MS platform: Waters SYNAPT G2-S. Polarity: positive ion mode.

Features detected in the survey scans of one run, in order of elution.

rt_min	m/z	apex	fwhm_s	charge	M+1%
12.85	953.724	2.6e2	8	-	-
12.87	871.715	8.4e2	21	1	47
12.87	844.681	6.9e2	10	-	-
12.87	717.506	6.7e2	13	-	-
12.87	869.703	6.7e2	9	-	-
12.87	669.623	6.0e2	6	-	-
12.87	817.606	5.7e2	12	-	-
12.87	593.416	5.0e2	25	-	-
12.87	734.540	4.6e2	14	-	-
12.87	891.666	3.8e2	32	-	-
12.87	787.620	3.8e2	6	-	-
12.87	923.741	3.7e2	53	-	-
12.87	561.358	3.0e2	11	-	-
12.87	922.725	2.6e2	5	-	-
12.89	638.607	1.3e3	8	1	52
12.89	719.521	1.0e3	13	-	-
12.89	829.669	7.7e2	38	-	-
12.89	703.546	7.0e2	20	-	-
12.89	855.679	6.8e2	8	-	-
12.89	785.569	4.4e2	9	-	-
12.89	715.486	3.6e2	10	-	-
12.89	733.549	3.1e2	15	-	-
12.89	731.517	3.1e2	24	-	-
12.89	239.148	2.9e2	10	-	-
12.89	780.707	2.9e2	12	-	-
12.89	526.430	2.9e2	31	-	-
12.89	748.556	2.8e2	10	1	61
12.89	793.528	2.7e2	13	-	-
12.90	840.586	1.3e3	13	1	63
12.90	845.696	1.1e3	10	1	54
12.90	509.323	1.1e3	35	-	-
12.90	869.693	7.2e2	11	1	60
12.90	841.584	7.1e2	14	-	-
12.90	919.706	6.4e2	11	1	59
12.90	971.738	5.0e2	7	-	-
12.90	897.738	4.6e2	10	-	-
12.90	537.487	4.1e2	41	-	-
12.90	882.557	3.9e2	13	-	-
12.90	828.711	3.3e2	21	-	-
12.90	775.611	3.2e2	11	-	-
12.90	771.470	3.0e2	10	-	-
12.93	830.544	4.7e3	13	1	67
12.93	831.679	1.3e3	15	-	-
12.93	817.663	1.3e3	25	1	48
12.93	856.560	1.2e3	11	1	47
12.93	843.683	1.2e3	34	-	-
12.93	815.650	9.1e2	14	1	61
12.93	857.701	8.5e2	11	1	72
12.93	803.650	7.7e2	25	-	-
12.93	538.358	7.3e2	34	-	-
12.93	493.348	6.8e2	16	-	-
12.93	823.754	6.7e2	24	-	-
12.93	874.781	6.6e2	10	-	-
12.93	897.727	6.5e2	26	-	-
12.93	794.722	6.3e2	26	1	47
12.93	841.666	6.0e2	27	1	83
12.93	898.777	5.5e2	14	-	-
12.93	876.802	5.3e2	9	1	84
12.93	895.710	5.2e2	19	-	-
12.93	522.382	4.8e2	16	-	-
12.93	838.783	4.6e2	22	-	-
12.93	550.343	4.6e2	34	-	-
12.93	899.765	4.5e2	13	-	-
12.93	728.595	4.3e2	11	-	-
12.93	881.753	4.2e2	18	-	-
12.93	872.763	4.2e2	6	-	-
12.93	837.771	4.1e2	50	-	-
12.93	395.206	4.1e2	21	-	-
12.93	871.737	4.0e2	18	-	-
12.93	867.683	4.0e2	31	1	59
12.93	799.677	3.8e2	8	-	-
12.93	133.064	3.7e2	23	-	-
12.93	860.715	3.6e2	14	-	-
12.93	746.546	3.6e2	10	-	-
12.93	696.646	3.5e2	17	-	-
12.93	549.485	3.5e2	28	-	-
12.93	756.499	3.4e2	9	-	-
12.93	813.696	3.3e2	27	-	-
12.93	862.778	3.3e2	10	-	-
12.93	724.609	3.3e2	8	-	-
12.93	791.576	3.1e2	7	-	-
12.93	577.328	3.0e2	7	-	-
12.93	691.498	2.7e2	8	-	-
12.93	853.725	2.6e2	13	-	-
12.93	843.732	2.5e2	11	-	-
12.95	831.682	9.4e2	8	-	-
12.95	926.709	8.2e2	14	1	71
12.95	733.533	7.1e2	16	-	-
12.95	789.633	6.7e2	10	-	-
12.95	700.573	4.3e2	7	-	-
12.95	755.493	4.3e2	12	-	-
12.95	815.657	3.7e2	9	-	-
12.95	856.733	3.5e2	24	-	-
12.95	761.564	3.1e2	19	-	-
12.95	773.668	3.0e2	10	-	-
12.95	855.689	3.0e2	9	-	-
12.95	774.584	2.8e2	6	-	-
12.95	877.648	2.7e2	19	-	-
12.95	899.549	2.5e2	9	-	-
12.97	504.437	4.6e2	6	-	-
12.97	738.572	4.4e2	30	-	-
12.97	883.717	4.2e2	8	-	-
12.97	820.733	4.1e2	27	-	-
12.97	280.096	4.0e2	7	-	-
12.97	665.385	3.9e2	8	-	-
12.97	556.442	3.6e2	62	-	-
12.97	755.502	3.4e2	6	-	-
12.97	733.571	3.4e2	12	-	-
12.97	512.412	3.2e2	6	-	-
12.97	920.699	3.1e2	9	-	-
12.97	856.687	2.8e2	18	-	-
12.97	820.565	2.7e2	6	-	-
12.97	813.592	2.5e2	24	-	-
12.98	1091.808	3.2e3	5	1	43
12.98	996.753	1.6e3	12	1	50
12.98	921.728	6.1e2	18	-	-
12.98	1052.816	5.3e2	11	-	-
12.98	677.475	5.2e2	12	-	-
12.98	747.551	4.3e2	14	-	-
12.98	482.455	4.2e2	4	-	-
12.98	914.497	3.5e2	11	-	-
12.98	900.794	3.1e2	14	-	-
12.98	683.510	2.9e2	5	-	-
12.98	835.755	2.8e2	26	-	-
12.98	939.684	2.5e2	4	-	-
13.00	355.284	6.0e3	5	1	22
13.00	1075.833	3.6e3	5	1	70
13.00	383.315	3.3e3	5	1	28
13.00	1047.809	4.3e2	4	-	-
13.00	770.561	4.1e2	21	1	75
13.00	184.073	3.3e2	13	-	-
13.00	787.674	3.1e2	10	-	-
13.00	231.251	3.0e2	10	-	-
13.00	354.284	2.9e2	16	-	-
13.00	187.126	2.6e2	5	-	-
13.00	915.520	2.6e2	11	-	-
13.00	312.363	2.5e2	8	-	-
13.00	418.265	2.5e2	5	-	-
13.02	952.727	1.7e3	9	1	47
13.02	187.144	4.3e2	8	-	-
13.02	172.094	3.4e2	11	-	-
13.02	379.194	3.3e2	9	-	-
13.02	335.168	2.8e2	21	-	-
13.02	729.562	2.7e2	17	-	-
13.02	173.079	2.5e2	5	-	-
13.03	908.705	6.8e2	6	1	69
13.03	882.690	6.6e2	7	1	47
13.03	462.288	3.9e2	14	-	-
13.03	439.195	3.0e2	7	-	-
13.05	150.113	5.8e2	5	-	-
13.05	131.064	4.3e2	18	-	-
13.05	506.321	4.2e2	7	-	-
13.05	483.220	3.0e2	14	-	-
13.07	255.219	3.2e3	5	-	-
13.07	194.117	7.1e2	5	-	-
13.07	165.114	5.1e2	5	-	-
13.07	217.104	3.4e2	19	-	-
13.09	124.087	1.3e3	7	-	-
13.09	148.087	2.9e2	12	-	-
13.12	144.992	3.1e3	8	-	-
13.15	1170.882	7.4e3	5	-	-
13.15	1168.513	7.1e3	6	-	-
13.15	1100.839	7.0e3	7	-	-
13.15	982.170	6.4e3	6	-	-
13.15	982.223	6.2e3	9	-	-
13.15	1098.072	6.0e3	7	-	-
13.15	982.381	5.6e3	8	-	-
13.15	1100.364	5.6e3	6	-	-
13.17	1166.448	7.1e3	7	-	-
13.17	1166.011	6.8e3	6	-	-
13.17	1101.307	6.3e3	7	-	-
13.17	1166.200	6.3e3	7	-	-
13.17	1170.259	6.1e3	9	3	201
13.17	1097.898	6.0e3	8	-	-
13.17	1169.577	5.7e3	7	-	-
13.17	985.805	5.5e3	8	-	-
13.17	985.488	5.5e3	10	-	-
13.17	1170.513	5.4e3	7	-	-
13.17	1169.135	5.3e3	7	-	-
13.17	1181.709	4.2e3	6	-	-
13.17	1169.950	4.0e3	7	2	228
13.17	1169.014	3.6e3	9	-	-
13.17	1170.700	3.3e3	7	-	-
13.20	936.358	7.0e3	5	-	-
13.23	984.954	7.4e3	7	-	-
13.23	230.890	4.1e3	12	-	-
13.25	246.862	5.5e3	6	-	-
13.25	116.975	4.2e3	13	-	-
13.25	160.964	4.0e3	7	-	-
13.25	260.889	2.5e3	6	-	-
13.25	318.792	1.4e3	4	-	-
13.27	141.959	5.1e3	9	-	-
13.27	114.959	1.3e3	7	-	-
13.27	138.959	1.3e3	7	-	-
13.27	244.916	1.1e3	6	-	-
13.27	125.986	7.5e2	11	-	-
13.29	100.933	5.2e2	4	-	-
13.30	137.988	1.4e3	22	-	-
13.30	277.892	5.6e2	14	-	-
13.30	347.815	5.2e2	8	-	-
